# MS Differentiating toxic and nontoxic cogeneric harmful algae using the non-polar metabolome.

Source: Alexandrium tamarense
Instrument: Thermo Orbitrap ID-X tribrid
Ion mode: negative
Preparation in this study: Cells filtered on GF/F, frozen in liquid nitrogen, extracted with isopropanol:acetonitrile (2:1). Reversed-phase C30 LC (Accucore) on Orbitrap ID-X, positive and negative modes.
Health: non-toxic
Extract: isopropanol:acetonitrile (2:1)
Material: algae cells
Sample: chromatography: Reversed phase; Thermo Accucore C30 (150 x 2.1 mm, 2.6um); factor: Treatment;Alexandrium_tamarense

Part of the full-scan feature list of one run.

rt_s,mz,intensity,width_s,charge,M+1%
343,564.408,1.6e5,3,1,39
343,723.484,1.5e5,4,1,56
343,891.578,1.5e5,2,1,65
343,845.588,1.4e5,3,-,-
343,547.399,1.3e5,3,-,-
343,159.975,1.3e5,3,-,-
343,226.995,1.1e5,15,-,-
343,440.998,1.1e5,16,-,-
344,1891.232,1.8e5,5,1,117
344,848.348,2.7e5,3,1,50
344,1055.532,1.6e5,8,-,-
344,961.497,1.0e5,2,-,-
345,1000.529,4.5e5,6,1,67
345,1096.526,2.1e5,9,-,-
345,1832.052,2.5e5,4,1,121
345,1027.530,2.3e5,6,-,-
345,628.552,2.0e5,6,1,59
345,1115.540,1.7e5,8,-,-
345,992.375,1.3e5,6,-,-
345,1179.553,1.2e5,8,-,-
345,1673.918,1.2e5,4,1,134
346,974.818,1.5e5,5,-,-
346,1084.536,1.2e5,6,-,-
346,993.391,1.1e5,5,-,-
346,1081.560,1.1e5,8,-,-
346,966.808,7.6e4,4,-,-
346,1066.542,7.5e4,8,-,-
346,1896.084,3.2e5,6,1,148
346,1115.509,1.5e5,5,-,-
346,1132.470,1.3e5,6,-,-
346,1197.543,1.2e5,5,1,92
346,1084.468,1.0e5,7,-,-
346,975.808,1.0e5,6,-,-
346,1113.499,8.4e4,8,-,-
347,173.436,2.9e5,6,-,-
347,1071.520,1.8e5,5,1,72
347,1230.553,1.3e5,5,-,-
347,1000.706,9.3e4,4,-,-
347,1131.472,8.5e4,4,-,-
347,1237.641,8.4e4,8,-,-
348,173.435,2.8e5,6,-,-
348,1133.531,1.7e5,8,-,-
348,1080.557,1.6e5,9,-,-
348,1028.533,1.4e5,7,-,-
348,1990.068,2.4e5,6,1,124
348,1057.504,2.4e5,6,1,49
348,1083.466,1.5e5,6,-,-
348,1907.053,1.4e5,4,-,-
348,1133.472,1.4e5,7,-,-
348,1038.546,1.2e5,7,1,74
349,1147.546,8.6e4,3,-,-
349,1102.525,8.2e4,7,-,-
349,200.859,1.8e5,4,-,-
349,1187.503,1.3e5,7,-,-
349,1232.721,9.6e4,8,-,-
349,1229.549,8.7e4,3,-,-
350,1054.529,4.4e5,9,-,-
350,1119.515,4.3e5,11,1,66
350,1095.523,2.5e5,7,-,-
350,1908.061,1.7e5,6,1,97
350,1041.498,1.2e5,11,-,-
350,1116.543,1.0e5,8,-,-
350,848.348,9.0e4,2,-,-
350,1134.533,1.3e5,8,-,-
350,1083.534,1.1e5,8,-,-
351,600.512,2.7e5,5,1,42
351,968.512,2.3e5,6,-,-
351,795.490,1.3e5,2,-,-
351,921.503,2.1e5,5,1,67
351,680.515,1.8e5,6,-,-
351,748.503,1.6e5,4,-,-
351,825.604,9.0e4,7,-,-
352,967.509,2.9e5,7,-,-
352,1957.071,1.1e5,4,1,119
352,806.583,1.0e5,5,-,-
352,1188.506,8.9e4,12,-,-
353,1043.597,1.4e5,7,1,84
354,159.975,4.0e5,8,-,-
354,1662.873,2.6e5,4,1,101
354,969.525,2.5e5,13,1,82
354,248.961,2.0e5,19,-,-
354,1123.710,1.8e5,4,1,76
354,1576.049,1.2e5,5,1,143
354,1086.518,1.2e5,5,1,66
354,1258.005,8.6e4,4,1,94
354,1095.715,7.7e4,5,-,-
354,1013.574,7.6e4,3,-,-
354,551.517,1.3e5,6,1,39
354,671.483,1.0e5,3,-,-
354,316.948,8.7e4,9,-,-
354,213.015,8.3e4,7,-,-
354,975.519,7.5e4,3,-,-
354,401.005,7.4e4,5,-,-
355,816.576,1.3e5,4,1,46
355,699.568,1.2e5,4,-,-
355,397.889,1.2e5,6,-,-
355,1016.569,9.5e4,7,1,86
355,952.516,7.8e4,5,1,96
355,156.981,2.1e5,7,-,-
355,1013.040,8.0e4,3,2,78
